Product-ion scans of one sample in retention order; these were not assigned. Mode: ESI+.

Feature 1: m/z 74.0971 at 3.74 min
74.097 100
56.050 35
57.034 18
57.071 1
55.708 1
61.058 1

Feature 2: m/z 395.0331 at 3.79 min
367.038 100
385.048 92
370.025 18
349.026 15
390.053 15
231.995 12
56.966 11
369.017 10
352.014 10
395.033 10
351.006 8
306.063 6
71.952 5
323.012 4
250.006 4
341.022 4
288.052 3
213.984 3
198.020 2
230.044 2
103.924 2
324.073 2
220.051 2
234.030 2
199.015 2
342.031 2
231.031 2
238.061 1
84.960 1
332.997 1
108.044 1
393.041 1
252.041 1
180.008 1
270.044 1
271.049 1

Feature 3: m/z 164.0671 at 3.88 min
100.025 100
141.025 42
118.035 36
82.014 20
123.040 19
140.982 14
117.966 4
140.030 4
139.982 3
84.960 3
56.966 3
164.070 3
120.102 3
102.091 3
141.050 2
116.966 2
114.898 2
81.945 2
58.066 2
118.065 2

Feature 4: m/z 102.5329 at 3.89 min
56.965 100
79.018 33
88.024 19
70.013 10

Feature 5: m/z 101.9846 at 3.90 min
56.965 100
79.018 51
88.024 24
70.013 14
97.029 2

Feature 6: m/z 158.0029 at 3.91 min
125.003 100
97.008 67
106.992 58
78.997 23
148.018 10
130.008 9
120.024 6
56.965 5
158.003 4
112.076 3
60.987 2
74.024 2
112.112 2
113.060 1
95.050 1

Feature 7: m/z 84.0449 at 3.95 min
84.045 100
56.050 20
57.071 1

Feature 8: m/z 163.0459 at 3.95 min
140.030 100
163.046 49
139.982 39
116.966 24
80.945 13
84.960 8
122.019 7
138.034 7
98.956 4
105.034 3
56.966 1
76.928 1

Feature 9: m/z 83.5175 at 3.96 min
56.050 100
70.370 24
65.412 20
73.330 19
51.352 19
68.261 19
74.566 19

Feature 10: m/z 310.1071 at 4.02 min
310.106 100
238.086 65
282.075 34
210.055 23
286.932 18
210.091 15
182.060 13
58.066 9
258.937 8
268.920 4
263.903 3
84.960 2
258.911 2
272.906 2
276.279 2
195.069 1
73.036 1
244.922 1
66.974 1

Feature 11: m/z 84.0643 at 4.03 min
56.050 100
67.055 4

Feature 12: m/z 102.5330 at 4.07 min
56.966 100
79.018 46
88.024 19
70.013 13
70.990 2
97.029 1
51.961 1

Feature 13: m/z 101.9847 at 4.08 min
56.966 100
79.018 53
88.024 24
70.013 15

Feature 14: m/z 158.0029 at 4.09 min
125.003 100
97.008 66
106.992 59
78.998 25
148.018 13
130.008 10
120.024 7
56.965 7
158.003 4
112.112 3
112.076 3
84.960 1
70.066 1
60.987 1

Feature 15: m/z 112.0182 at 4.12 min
77.013 100
89.002 65
56.966 53
98.008 45
68.008 41
86.019 31
61.040 23
95.024 9
59.003 6
70.943 6
68.012 6
64.943 5

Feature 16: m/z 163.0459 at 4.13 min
140.030 100
163.046 50
139.982 40
116.966 19
80.946 11
138.034 8
122.019 6
84.960 6
98.956 4
70.884 3
145.065 2
105.034 2
117.070 1
56.966 1
121.958 1

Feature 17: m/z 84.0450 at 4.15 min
84.045 100
56.050 22
72.892 1
61.886 1

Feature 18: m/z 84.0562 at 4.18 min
84.056 100
56.050 94
69.058 3
57.041 2
52.902 2

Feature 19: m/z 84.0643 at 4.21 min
56.050 100

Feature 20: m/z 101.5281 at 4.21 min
56.965 100
79.018 51
70.013 18
88.024 15
61.008 1
59.061 1
97.992 1

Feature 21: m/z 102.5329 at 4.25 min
56.966 100
79.018 43
88.024 20
70.013 12

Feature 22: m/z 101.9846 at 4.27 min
56.965 100
79.018 51
88.024 24
70.013 17
97.029 2

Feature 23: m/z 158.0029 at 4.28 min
125.003 100
97.008 65
106.992 55
78.998 25
148.018 13
130.008 11
120.023 7
56.966 6
158.003 3
60.987 2
112.076 1
112.112 1
74.024 1
95.050 1
86.097 1
69.071 1

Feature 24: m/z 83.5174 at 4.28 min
56.050 100
71.305 35
54.954 17
70.787 16
78.825 14

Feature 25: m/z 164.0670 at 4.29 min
100.025 100
141.025 39
118.035 24
82.014 19
123.040 17
140.030 9
117.966 9
140.982 7
141.050 3
118.065 2
116.967 2
120.102 2
86.898 2
81.945 2
84.960 2
58.066 2
120.082 2
101.106 2
53.992 2

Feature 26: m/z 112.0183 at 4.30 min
77.013 100
89.002 83
56.965 65
98.008 41
86.018 36
68.008 35
61.040 14
84.081 8
52.904 6
70.002 5

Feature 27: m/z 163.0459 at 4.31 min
140.030 100
163.046 56
139.982 30
116.966 19
80.946 10
138.034 7
84.960 6
122.019 6
98.956 3
105.034 3
56.966 1
145.065 1

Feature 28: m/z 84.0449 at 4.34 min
84.045 100
56.050 21

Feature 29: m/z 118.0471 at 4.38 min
72.081 100
58.066 90
59.074 89
55.055 11

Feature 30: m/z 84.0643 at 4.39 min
56.050 100
69.058 3

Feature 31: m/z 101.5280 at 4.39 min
56.965 100
79.018 53
70.013 18
88.024 17
61.008 1
59.061 1
97.992 1

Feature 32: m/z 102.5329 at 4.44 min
56.965 100
79.018 42
88.024 19
70.013 16

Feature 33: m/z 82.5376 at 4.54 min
70.388 100
70.391 67
55.055 54
56.966 52

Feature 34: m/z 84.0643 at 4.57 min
56.050 100

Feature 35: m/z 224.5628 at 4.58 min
56.966 100
176.981 76
178.977 71
200.997 54
177.980 53
201.993 49
199.997 36
222.060 21
208.044 20
90.977 8
213.056 8
195.991 7
101.950 7
196.988 6
137.971 6
194.992 6
160.967 5
182.986 4
184.881 4

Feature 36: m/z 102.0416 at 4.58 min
56.966 100
79.018 51
88.024 25
70.013 13
97.029 2

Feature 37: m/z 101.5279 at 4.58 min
56.965 100
79.018 51
70.013 16
88.024 16
61.008 1
97.992 1

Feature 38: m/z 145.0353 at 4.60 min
122.019 100
145.035 11
97.008 10
78.998 7
60.987 5
104.009 4
121.966 3
84.960 2
140.030 2
99.004 2
62.930 1
120.024 1

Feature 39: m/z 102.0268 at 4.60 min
56.965 100
79.018 46
88.024 22
70.013 13

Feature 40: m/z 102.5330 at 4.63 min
56.965 100
79.018 42
88.024 18
70.013 10
68.012 1

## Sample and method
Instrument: Q Exactive Plus
Study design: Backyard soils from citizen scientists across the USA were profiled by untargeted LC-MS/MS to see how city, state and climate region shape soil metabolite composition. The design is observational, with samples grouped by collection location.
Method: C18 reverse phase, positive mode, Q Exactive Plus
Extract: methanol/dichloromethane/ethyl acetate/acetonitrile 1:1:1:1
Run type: standard
Title: Universtiy of Oklahoma USA soils 2019
